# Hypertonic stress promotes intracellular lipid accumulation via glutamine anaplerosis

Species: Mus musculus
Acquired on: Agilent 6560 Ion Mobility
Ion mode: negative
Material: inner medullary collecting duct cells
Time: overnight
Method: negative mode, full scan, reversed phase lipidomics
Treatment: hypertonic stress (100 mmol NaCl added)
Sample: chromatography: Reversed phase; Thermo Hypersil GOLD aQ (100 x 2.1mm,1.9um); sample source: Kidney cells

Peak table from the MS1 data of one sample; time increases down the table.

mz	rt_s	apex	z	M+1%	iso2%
371.0113	391	8.4e3	-	-	-
1044.9332	392	9.6e3	-	-	-
447.0207	394	8.8e3	-	-	-
254.9880	394	8.2e3	-	-	-
264.9914	396	9.0e3	-	-	-
299.0047	396	7.9e3	-	-	-
337.0097	396	7.8e3	-	-	-
333.0099	397	9.7e3	-	-	-
353.0069	398	8.3e3	-	-	-
459.0114	398	7.7e3	-	-	-
331.0040	399	8.9e3	-	-	-
299.2592	400	1.1e4	-	-	-
387.0180	400	8.7e3	-	-	-
242.9908	401	9.8e3	-	-	-
369.0046	401	9.6e3	-	-	-
295.0040	402	9.9e3	-	-	-
315.0073	402	9.1e3	-	-	-
254.9958	403	8.4e3	-	-	-
445.3171	404	1.0e4	-	-	-
377.0097	405	9.1e3	-	-	-
285.2577	407	8.1e3	-	-	-
267.2328	408	1.2e4	-	-	-
419.0086	408	9.7e3	-	-	-
359.0042	408	9.7e3	-	-	-
397.0133	408	8.4e3	-	-	-
230.9974	408	8.2e3	-	-	-
347.0097	408	8.0e3	-	-	-
475.0191	410	8.2e3	-	-	-
473.0150	411	9.0e3	-	-	-
286.9979	413	1.2e4	-	-	-
296.9967	413	9.0e3	-	-	-
349.0076	413	8.8e3	-	-	-
218.9982	413	8.5e3	-	-	-
397.0160	413	8.3e3	-	-	-
335.0065	413	8.2e3	-	-	-
263.0033	413	8.1e3	-	-	-
369.0025	414	9.2e3	-	-	-
244.9968	414	8.7e3	-	-	-
427.0157	415	8.5e3	-	-	-
274.9993	416	8.4e3	-	-	-
313.0060	417	8.7e3	-	-	-
582.3776	417	8.5e3	-	-	-
437.3033	418	1.0e4	-	-	-
273.0107	420	9.1e3	-	-	-
304.9984	420	8.3e3	-	-	-
337.0084	421	8.8e3	-	-	-
226.9965	425	1.1e4	-	-	-
331.0024	425	1.1e4	-	-	-
276.9937	425	1.1e4	-	-	-
580.3979	426	1.0e4	1	44	-
230.9878	426	8.2e3	-	-	-
391.0066	427	1.0e4	-	-	-
266.9998	427	8.7e3	-	-	-
337.0272	427	8.0e3	-	-	-
336.9993	429	9.4e3	-	-	-
231.0044	429	8.4e3	-	-	-
257.0035	430	8.8e3	-	-	-
245.0000	430	8.6e3	-	-	-
264.9964	430	8.5e3	-	-	-
254.9961	430	8.4e3	-	-	-
273.0077	430	8.1e3	-	-	-
457.0163	430	7.8e3	-	-	-
242.9893	430	1.0e4	-	-	-
379.0096	430	9.5e3	-	-	-
429.0162	430	8.0e3	-	-	-
415.2869	432	7.8e3	-	-	-
638.5766	433	9.3e3	-	-	-
274.9963	436	9.0e3	-	-	-
337.0048	436	7.9e3	-	-	-
215.0923	437	9.4e3	-	-	-
551.4667	437	8.1e3	-	-	-
411.3476	438	1.1e4	-	-	-
293.2482	438	1.0e4	-	-	-
477.3431	438	8.7e3	-	-	-
523.4716	438	7.7e3	-	-	-
127.0399	439	8.3e3	-	-	-
385.1864	439	7.9e3	-	-	-
397.3318	439	7.8e3	-	-	-
267.0029	442	7.9e3	-	-	-
273.0108	442	7.9e3	-	-	-
665.0311	442	7.7e3	-	-	-
343.0065	444	8.4e3	-	-	-
457.0138	444	7.8e3	-	-	-
691.6054	445	1.6e4	-	-	-
146.9659	445	1.5e4	-	-	-
687.0365	445	9.2e3	-	-	-
230.9993	445	9.1e3	-	-	-
305.0076	445	8.9e3	-	-	-
377.0114	445	8.8e3	-	-	-
419.0140	445	8.8e3	-	-	-
337.0075	446	9.3e3	-	-	-
158.9770	446	9.1e3	-	-	-
347.0080	446	8.4e3	-	-	-
547.0244	447	1.1e4	-	-	-
375.0059	447	1.0e4	-	-	-
315.0082	447	8.5e3	-	-	-
663.0332	448	9.6e3	-	-	-
329.0059	448	9.0e3	-	-	-
521.0220	448	8.6e3	-	-	-
445.0164	449	1.1e4	-	-	-
